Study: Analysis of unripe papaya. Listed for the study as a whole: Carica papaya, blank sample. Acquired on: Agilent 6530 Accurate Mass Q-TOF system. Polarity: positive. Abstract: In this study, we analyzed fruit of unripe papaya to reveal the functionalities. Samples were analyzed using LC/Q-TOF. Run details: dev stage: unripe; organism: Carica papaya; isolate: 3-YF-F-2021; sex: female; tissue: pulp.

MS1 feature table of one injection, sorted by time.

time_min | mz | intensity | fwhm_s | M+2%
1.74 | 246.096 | 3.0e3 | 3 | -
1.74 | 122.963 | 2.9e3 | 5 | -
1.74 | 246.178 | 2.6e3 | 5 | -
1.74 | 291.153 | 2.5e3 | 3 | -
1.74 | 300.118 | 1.8e3 | 2 | -
1.74 | 264.107 | 2.5e3 | 2 | -
1.74 | 218.102 | 1.9e3 | 3 | -
1.74 | 224.599 | 1.6e3 | 3 | -
1.75 | 337.171 | 2.7e3 | 5 | -
1.75 | 158.001 | 2.6e3 | 5 | -
1.75 | 215.093 | 1.5e3 | 2 | -
1.75 | 116.070 | 1.4e3 | 5 | -
1.76 | 304.149 | 2.9e3 | 3 | -
1.77 | 347.119 | 1.9e3 | 3 | -
1.78 | 236.904 | 3.3e3 | 3 | -
1.78 | 223.023 | 2.3e3 | 2 | -
1.78 | 347.123 | 1.7e3 | 3 | -
1.78 | 231.987 | 1.7e3 | 3 | -
1.78 | 336.842 | 3.4e3 | 4 | -
1.78 | 352.815 | 2.7e3 | 4 | -
1.78 | 406.825 | 1.5e3 | 4 | -
1.78 | 488.787 | 4.1e3 | 4 | 54
1.78 | 140.009 | 2.4e3 | 6 | -
1.78 | 504.767 | 1.9e3 | 3 | -
1.78 | 311.076 | 1.7e3 | 4 | -
1.78 | 658.711 | 1.5e3 | 4 | -
1.79 | 404.826 | 3.2e3 | 4 | -
1.79 | 420.801 | 1.6e3 | 3 | -
1.79 | 334.991 | 1.4e3 | 5 | -
1.79 | 418.950 | 2.1e3 | 3 | -
1.79 | 656.707 | 2.0e3 | 4 | -
1.79 | 740.675 | 1.4e3 | 4 | -
1.79 | 658.705 | 1.3e3 | 2 | -
1.80 | 572.747 | 2.8e3 | 4 | -
1.80 | 123.928 | 1.7e3 | 4 | -
1.80 | 375.125 | 1.6e3 | 5 | -
1.80 | 574.748 | 1.4e3 | 3 | -
1.80 | 358.833 | 3.6e3 | 4 | -
1.80 | 374.896 | 3.0e3 | 3 | -
1.80 | 588.723 | 1.3e3 | 3 | -
1.80 | 528.755 | 4.1e3 | 3 | -
1.80 | 610.717 | 4.0e3 | 3 | -
1.80 | 694.677 | 3.1e3 | 3 | -
1.80 | 882.572 | 2.6e3 | 2 | -
1.80 | 444.791 | 2.4e3 | 3 | -
1.80 | 190.911 | 2.3e3 | 4 | -
1.80 | 778.640 | 2.1e3 | 2 | -
1.80 | 276.870 | 2.1e3 | 4 | -
1.80 | 696.675 | 2.0e3 | 3 | -
1.80 | 946.564 | 1.8e3 | 2 | 77
1.80 | 780.639 | 1.8e3 | 2 | -
1.80 | 920.564 | 1.3e3 | 2 | -
1.80 | 829.611 | 1.3e3 | 2 | -
1.81 | 962.539 | 4.2e3 | 3 | -
1.81 | 612.715 | 2.7e3 | 3 | -
1.81 | 630.686 | 2.6e3 | 2 | -
1.81 | 798.615 | 2.3e3 | 2 | -
1.81 | 922.562 | 2.2e3 | 2 | -
1.81 | 921.560 | 2.0e3 | 2 | -
1.81 | 862.599 | 1.9e3 | 3 | 95
1.81 | 871.588 | 1.5e3 | 2 | 50
1.81 | 836.600 | 1.5e3 | 2 | -
1.81 | 360.828 | 1.4e3 | 3 | -
1.81 | 956.550 | 1.4e3 | 1 | -
1.81 | 1030.525 | 1.3e3 | 2 | -
1.81 | 1048.507 | 3.2e3 | 3 | -
1.81 | 1132.463 | 3.0e3 | 2 | -
1.81 | 1046.501 | 2.8e3 | 3 | -
1.81 | 714.651 | 2.5e3 | 2 | -
1.81 | 838.598 | 1.9e3 | 2 | -
1.81 | 1300.390 | 1.4e3 | 2 | -
1.82 | 1216.425 | 1.9e3 | 2 | -
1.82 | 1005.521 | 1.8e3 | 2 | -
1.82 | 955.557 | 1.4e3 | 2 | -
1.82 | 548.723 | 1.5e3 | 3 | -
1.83 | 264.066 | 1.5e3 | 2 | -
1.83 | 712.727 | 4.1e3 | 1 | -
1.83 | 696.754 | 1.4e3 | 1 | -
1.83 | 612.799 | 2.9e3 | 2 | -
1.83 | 444.878 | 2.1e3 | 2 | -
1.83 | 706.866 | 1.8e3 | 2 | -
1.83 | 545.812 | 1.8e3 | 2 | -
1.83 | 571.755 | 1.5e3 | 1 | -
1.84 | 538.944 | 3.8e3 | 1 | -
1.84 | 632.770 | 2.3e3 | 2 | -
1.84 | 360.917 | 2.2e3 | 2 | -
1.84 | 319.872 | 1.9e3 | 1 | -
1.84 | 406.912 | 1.4e3 | 2 | -
1.84 | 465.036 | 1.3e3 | 2 | -
1.84 | 343.943 | 1.3e3 | 1 | -
1.84 | 151.950 | 2.8e3 | 2 | -
1.84 | 259.985 | 2.4e3 | 2 | -
1.84 | 632.860 | 2.0e3 | 1 | -
1.84 | 708.950 | 1.9e3 | 1 | -
1.84 | 181.961 | 1.8e3 | 2 | -
1.84 | 456.984 | 1.7e3 | 2 | -
1.84 | 622.907 | 1.6e3 | 2 | -
1.84 | 276.957 | 1.3e3 | 1 | -
1.85 | 336.948 | 4.2e3 | 3 | -
1.85 | 464.939 | 3.3e3 | 1 | -
1.85 | 363.005 | 2.6e3 | 1 | -
1.85 | 380.086 | 2.4e3 | 4 | -
1.85 | 446.966 | 1.3e3 | 1 | -
1.85 | 530.928 | 1.3e3 | 1 | -
1.85 | 632.947 | 3.5e3 | 1 | -
1.85 | 314.002 | 2.2e3 | 1 | -
1.85 | 634.945 | 1.9e3 | 1 | -
1.85 | 551.077 | 1.7e3 | 1 | -
1.85 | 382.978 | 1.3e3 | 1 | -
1.85 | 711.040 | 3.9e3 | 1 | -
1.85 | 718.993 | 3.8e3 | 1 | -
1.85 | 192.998 | 2.6e3 | 2 | -
1.85 | 506.956 | 2.1e3 | 2 | -
1.85 | 341.026 | 1.8e3 | 2 | -
1.85 | 525.053 | 1.7e3 | 1 | -
1.85 | 881.046 | 1.5e3 | 1 | -
1.85 | 385.049 | 1.5e3 | 1 | -
1.85 | 212.843 | 1.4e3 | 5 | -
1.85 | 713.029 | 1.4e3 | 2 | -
1.86 | 325.037 | 3.1e3 | 2 | -
1.86 | 155.041 | 3.0e3 | 2 | -
1.86 | 201.035 | 2.2e3 | 2 | -
1.86 | 452.911 | 2.2e3 | 1 | -
1.86 | 392.037 | 2.1e3 | 1 | -
1.86 | 383.082 | 2.0e3 | 3 | -
1.86 | 543.125 | 1.8e3 | 2 | -
1.86 | 355.045 | 1.5e3 | 2 | -
1.86 | 487.088 | 1.5e3 | 2 | -
1.87 | 455.114 | 4.1e3 | 4 | -
1.87 | 306.058 | 2.4e3 | 3 | -
1.87 | 167.022 | 1.5e3 | 2 | -
1.87 | 304.075 | 3.6e3 | 3 | -
1.87 | 665.128 | 2.6e3 | 1 | -
1.87 | 631.144 | 2.3e3 | 5 | -
1.87 | 631.052 | 1.6e3 | 1 | -
1.87 | 176.116 | 1.4e3 | 1 | -
1.87 | 651.200 | 1.4e3 | 1 | -
1.88 | 303.062 | 3.0e3 | 5 | -
1.88 | 435.115 | 2.7e3 | 2 | -
1.88 | 516.133 | 2.5e3 | 3 | -
1.88 | 249.046 | 2.5e3 | 2 | -
1.88 | 162.075 | 1.8e3 | 3 | -
1.88 | 547.109 | 1.6e3 | 5 | -
1.88 | 463.149 | 1.5e3 | 2 | -
1.88 | 465.113 | 3.4e3 | 3 | -
1.88 | 243.181 | 1.8e3 | 2 | -
1.88 | 122.538 | 1.3e3 | 3 | -
1.88 | 481.082 | 4.1e3 | 4 | -
1.88 | 451.127 | 2.5e3 | 4 | -
1.88 | 318.123 | 2.4e3 | 4 | -
1.88 | 627.167 | 2.2e3 | 3 | -
1.88 | 466.197 | 2.1e3 | 4 | -
1.89 | 500.145 | 2.3e3 | 4 | -
1.89 | 302.067 | 2.0e3 | 2 | -
1.89 | 351.072 | 1.9e3 | 4 | -
1.89 | 212.073 | 1.7e3 | 2 | -
1.89 | 643.137 | 3.0e3 | 3 | 26
1.89 | 480.079 | 1.8e3 | 4 | -
1.89 | 337.091 | 1.6e3 | 3 | -
1.89 | 115.048 | 1.4e3 | 4 | -
1.90 | 450.135 | 3.2e3 | 2 | -
1.90 | 70.029 | 2.2e3 | 5 | -
1.90 | 288.083 | 2.1e3 | 3 | -
1.90 | 478.176 | 1.7e3 | 4 | -
1.90 | 367.042 | 1.6e3 | 4 | -
1.90 | 98.023 | 1.5e3 | 4 | -
1.90 | 367.137 | 1.5e3 | 2 | -
1.90 | 577.113 | 1.4e3 | 3 | -
1.90 | 531.128 | 1.4e3 | 4 | -
1.90 | 905.290 | 1.4e3 | 3 | 42
1.90 | 203.095 | 1.3e3 | 3 | -
1.90 | 284.078 | 3.3e3 | 3 | -
1.90 | 194.045 | 3.3e3 | 4 | -
1.91 | 202.070 | 3.7e3 | 6 | -
1.91 | 336.087 | 3.0e3 | 3 | -
1.91 | 337.087 | 1.8e3 | 4 | -
1.91 | 172.061 | 1.7e3 | 7 | -
1.91 | 549.210 | 3.3e3 | 5 | -
1.91 | 203.051 | 3.2e3 | 1 | -
1.91 | 203.148 | 2.5e3 | 7 | -
1.91 | 101.071 | 1.8e3 | 7 | -
1.91 | 435.108 | 1.6e3 | 1 | -
1.91 | 288.084 | 1.6e3 | 1 | -
1.91 | 197.090 | 1.5e3 | 6 | -
1.91 | 297.253 | 1.4e3 | 3 | -
1.92 | 241.079 | 2.8e3 | 5 | -
1.92 | 190.071 | 1.4e3 | 3 | -
1.92 | 215.098 | 1.3e3 | 6 | -
1.92 | 125.000 | 1.9e3 | 5 | -
1.92 | 262.101 | 1.7e3 | 2 | -
1.92 | 176.042 | 1.5e3 | 1 | -
1.93 | 284.083 | 2.7e3 | 2 | -
1.93 | 415.055 | 2.2e3 | 4 | -
1.93 | 242.066 | 3.0e3 | 6 | -
1.93 | 298.118 | 2.6e3 | 3 | -
1.93 | 294.003 | 1.3e3 | 5 | -
1.93 | 132.059 | 3.2e3 | 6 | -
1.93 | 298.112 | 2.9e3 | 4 | -
1.93 | 513.122 | 2.3e3 | 3 | -
1.93 | 659.190 | 1.7e3 | 3 | -
1.93 | 257.070 | 1.6e3 | 2 | -
1.93 | 174.968 | 1.4e3 | 5 | -
1.93 | 76.039 | 1.3e3 | 7 | -
1.93 | 550.209 | 1.3e3 | 5 | -
1.94 | 290.576 | 3.4e3 | 5 | -
1.94 | 595.113 | 2.3e3 | 2 | 43
1.94 | 162.074 | 1.8e3 | 1 | -
1.94 | 593.195 | 1.6e3 | 4 | -
1.94 | 161.068 | 1.6e3 | 4 | -
1.94 | 529.093 | 2.5e3 | 2 | -
1.94 | 595.118 | 2.0e3 | 3 | -
1.94 | 195.074 | 1.7e3 | 7 | -
1.94 | 190.069 | 1.6e3 | 4 | -
1.94 | 117.043 | 1.4e3 | 1 | -
1.95 | 166.054 | 3.4e3 | 6 | -
1.95 | 212.078 | 2.5e3 | 5 | -
1.95 | 231.097 | 2.1e3 | 8 | -
1.95 | 208.061 | 1.4e3 | 2 | -
1.95 | 90.055 | 1.9e3 | 5 | -
1.95 | 275.086 | 1.4e3 | 1 | -
1.95 | 380.102 | 1.3e3 | 3 | -
1.95 | 126.054 | 1.3e3 | 8 | -
1.95 | 448.165 | 3.8e3 | 4 | -
1.95 | 495.019 | 1.8e3 | 4 | -
1.95 | 183.550 | 1.8e3 | 7 | -
1.95 | 156.069 | 1.5e3 | 5 | -
1.96 | 228.086 | 4.0e3 | 7 | -
1.96 | 462.179 | 3.8e3 | 5 | -
1.96 | 225.086 | 3.0e3 | 4 | -
1.96 | 253.108 | 2.9e3 | 4 | -
1.96 | 191.052 | 2.1e3 | 3 | -
1.96 | 428.172 | 1.7e3 | 7 | -
1.96 | 154.047 | 1.3e3 | 1 | -
1.96 | 418.153 | 4.1e3 | 5 | -
1.96 | 164.071 | 1.9e3 | 3 | -
1.96 | 161.073 | 1.7e3 | 1 | -
1.97 | 270.118 | 1.6e3 | 3 | -
1.97 | 591.191 | 1.5e3 | 2 | -
1.97 | 366.117 | 1.3e3 | 1 | -
1.97 | 328.106 | 3.5e3 | 5 | -
1.97 | 194.043 | 2.1e3 | 1 | -
1.97 | 308.108 | 1.9e3 | 7 | -
1.97 | 314.107 | 1.9e3 | 4 | -
1.97 | 174.043 | 1.6e3 | 2 | -
1.98 | 229.079 | 3.9e3 | 5 | -
1.98 | 385.091 | 2.9e3 | 3 | -
1.98 | 457.161 | 2.2e3 | 8 | -
1.98 | 614.175 | 2.0e3 | 1 | -
1.98 | 182.082 | 1.6e3 | 2 | -
1.98 | 353.147 | 1.6e3 | 4 | -
1.98 | 269.127 | 2.1e3 | 2 | -
1.98 | 81.034 | 1.9e3 | 6 | -
1.98 | 165.065 | 1.8e3 | 9 | -
1.99 | 241.074 | 3.2e3 | 5 | -
1.99 | 713.197 | 3.1e3 | 5 | -
1.99 | 104.070 | 3.0e3 | 5 | -
1.99 | 614.181 | 2.3e3 | 3 | -
1.99 | 687.214 | 2.1e3 | 4 | -
1.99 | 117.100 | 1.8e3 | 2 | -
1.99 | 458.154 | 1.5e3 | 2 | -
1.99 | 652.225 | 3.7e3 | 4 | -
1.99 | 697.722 | 3.7e3 | 5 | -
1.99 | 221.025 | 2.9e3 | 7 | -
1.99 | 777.246 | 2.9e3 | 4 | -
1.99 | 793.219 | 1.7e3 | 3 | -
1.99 | 443.120 | 1.3e3 | 5 | -
2.00 | 705.203 | 3.4e3 | 5 | -
2.00 | 622.166 | 2.5e3 | 3 | -
2.00 | 220.029 | 2.3e3 | 6 | -
2.00 | 687.713 | 1.6e3 | 3 | -
2.00 | 516.161 | 1.5e3 | 2 | -
2.00 | 867.274 | 3.1e3 | 4 | -
2.00 | 215.067 | 2.5e3 | 2 | -
2.00 | 684.252 | 2.4e3 | 3 | -
2.00 | 504.190 | 2.3e3 | 3 | -
2.00 | 777.746 | 2.2e3 | 4 | -
2.00 | 400.143 | 2.2e3 | 5 | -
2.00 | 607.191 | 2.1e3 | 4 | -
2.00 | 505.181 | 1.4e3 | 3 | -
2.00 | 487.161 | 1.4e3 | 4 | -
2.00 | 713.699 | 1.3e3 | 4 | -
2.01 | 344.126 | 2.8e3 | 7 | -
2.01 | 435.131 | 2.5e3 | 4 | -
2.01 | 223.060 | 2.5e3 | 2 | -
2.01 | 505.175 | 1.8e3 | 3 | -
2.01 | 785.234 | 1.6e3 | 5 | -
2.01 | 875.263 | 1.5e3 | 5 | -
2.01 | 284.079 | 1.4e3 | 3 | -
2.01 | 200.546 | 1.3e3 | 1 | -
2.01 | 523.203 | 3.6e3 | 4 | -
2.01 | 164.066 | 3.1e3 | 6 | -
2.01 | 545.139 | 2.1e3 | 5 | -
2.01 | 245.052 | 1.5e3 | 5 | -
2.02 | 519.176 | 3.4e3 | 4 | -
2.02 | 526.665 | 3.2e3 | 5 | -
2.02 | 187.103 | 2.7e3 | 4 | -
2.02 | 225.015 | 1.8e3 | 7 | -
2.02 | 189.087 | 1.6e3 | 4 | -
2.02 | 396.034 | 1.4e3 | 9 | -
2.02 | 323.143 | 3.2e3 | 5 | -
2.02 | 272.081 | 2.2e3 | 2 | -
2.02 | 883.256 | 1.4e3 | 2 | -
2.02 | 98.984 | 1.3e3 | 9 | -
2.02 | 712.697 | 3.7e3 | 5 | -
2.02 | 327.116 | 2.6e3 | 6 | -
2.02 | 367.160 | 2.5e3 | 2 | -
2.02 | 237.114 | 2.2e3 | 6 | -
2.02 | 226.038 | 2.2e3 | 4 | -
2.02 | 55.018 | 1.9e3 | 7 | -
2.02 | 626.152 | 1.7e3 | 6 | -
2.02 | 366.109 | 1.6e3 | 3 | -
2.02 | 627.149 | 1.5e3 | 7 | -
2.03 | 61.040 | 4.2e3 | 4 | -
2.03 | 458.181 | 2.7e3 | 4 | -
2.03 | 182.042 | 2.1e3 | 3 | -
2.03 | 118.082 | 1.5e3 | 4 | -
2.03 | 739.157 | 3.5e3 | 8 | -
2.04 | 275.094 | 2.7e3 | 2 | -
2.04 | 289.558 | 2.6e3 | 5 | -
2.04 | 367.166 | 2.2e3 | 3 | -
2.04 | 189.084 | 1.7e3 | 2 | -
2.04 | 57.034 | 1.3e3 | 7 | -
2.04 | 245.052 | 1.6e3 | 2 | -
2.04 | 324.018 | 1.6e3 | 8 | -
2.04 | 276.999 | 1.3e3 | 5 | -
2.04 | 165.060 | 1.3e3 | 2 | -
2.05 | 371.099 | 4.1e3 | 10 | -
2.05 | 260.104 | 3.5e3 | 1 | -
2.05 | 379.090 | 2.2e3 | 3 | -
2.05 | 837.134 | 2.2e3 | 4 | -
2.05 | 294.001 | 1.5e3 | 2 | -
2.05 | 573.106 | 1.4e3 | 5 | -
2.05 | 415.054 | 4.1e3 | 6 | -
2.05 | 707.207 | 3.8e3 | 4 | -
2.05 | 657.105 | 2.3e3 | 4 | -
2.05 | 281.571 | 2.2e3 | 6 | -
2.05 | 821.155 | 2.2e3 | 5 | -
2.05 | 363.613 | 2.0e3 | 10 | -
2.05 | 786.186 | 1.7e3 | 3 | -
2.05 | 71.064 | 1.6e3 | 2 | -
2.05 | 86.031 | 1.6e3 | 3 | -
2.05 | 545.151 | 1.6e3 | 5 | -
2.05 | 384.093 | 1.3e3 | 3 | -
2.05 | 147.024 | 3.4e3 | 2 | -
2.05 | 410.049 | 1.7e3 | 6 | -
2.06 | 325.257 | 1.7e3 | 2 | -
2.06 | 185.029 | 1.6e3 | 1 | -
2.06 | 199.098 | 2.5e3 | 3 | -
2.06 | 216.979 | 1.9e3 | 10 | -
2.06 | 299.065 | 1.8e3 | 5 | -
2.06 | 221.032 | 1.8e3 | 2 | -
2.06 | 577.105 | 1.8e3 | 4 | -
2.06 | 397.042 | 1.7e3 | 8 | -
2.07 | 279.137 | 3.3e3 | 1 | -
2.07 | 234.990 | 2.5e3 | 9 | -
2.07 | 379.097 | 2.4e3 | 2 | -
2.07 | 114.054 | 2.1e3 | 11 | -
2.07 | 283.586 | 1.9e3 | 6 | -
2.07 | 208.032 | 1.7e3 | 5 | -
2.07 | 307.107 | 3.7e3 | 1 | -
2.07 | 463.078 | 3.5e3 | 3 | -
2.07 | 414.046 | 3.4e3 | 6 | -
2.07 | 428.090 | 2.6e3 | 4 | -
2.07 | 264.081 | 2.2e3 | 4 | -
2.07 | 410.054 | 1.6e3 | 2 | -
2.07 | 157.097 | 3.7e3 | 6 | -
2.07 | 446.100 | 2.4e3 | 4 | -
2.07 | 295.011 | 2.3e3 | 2 | -
2.08 | 463.071 | 3.8e3 | 4 | -
2.08 | 199.026 | 2.2e3 | 8 | -
2.08 | 462.075 | 2.0e3 | 4 | -
2.08 | 274.584 | 1.7e3 | 3 | -
2.08 | 364.112 | 1.6e3 | 10 | -
2.08 | 115.088 | 3.1e3 | 5 | -
2.08 | 290.577 | 2.9e3 | 6 | -
2.08 | 411.098 | 2.7e3 | 3 | -
2.08 | 130.101 | 1.8e3 | 3 | -
2.08 | 197.070 | 1.7e3 | 2 | -
2.08 | 198.968 | 1.5e3 | 4 | -
2.09 | 155.019 | 3.4e3 | 11 | -
2.09 | 270.102 | 2.1e3 | 3 | -
2.09 | 275.997 | 2.0e3 | 5 | -
2.09 | 649.266 | 1.6e3 | 4 | -
2.09 | 183.551 | 3.4e3 | 11 | -
2.09 | 539.193 | 3.0e3 | 4 | -
2.09 | 350.211 | 2.6e3 | 4 | -
2.09 | 162.109 | 2.3e3 | 3 | -
2.09 | 270.098 | 2.2e3 | 1 | -
2.09 | 371.171 | 1.8e3 | 1 | -
2.09 | 497.049 | 1.7e3 | 3 | -
2.09 | 571.141 | 1.6e3 | 4 | -
2.09 | 637.161 | 1.3e3 | 3 | -
2.09 | 513.111 | 1.3e3 | 6 | -
2.10 | 305.216 | 2.1e3 | 4 | -
2.10 | 495.025 | 1.7e3 | 3 | -
2.10 | 298.131 | 1.3e3 | 2 | -
2.10 | 377.139 | 2.9e3 | 4 | -
2.10 | 375.115 | 1.7e3 | 4 | -
2.10 | 124.034 | 1.3e3 | 4 | -
2.10 | 263.067 | 3.3e3 | 8 | -
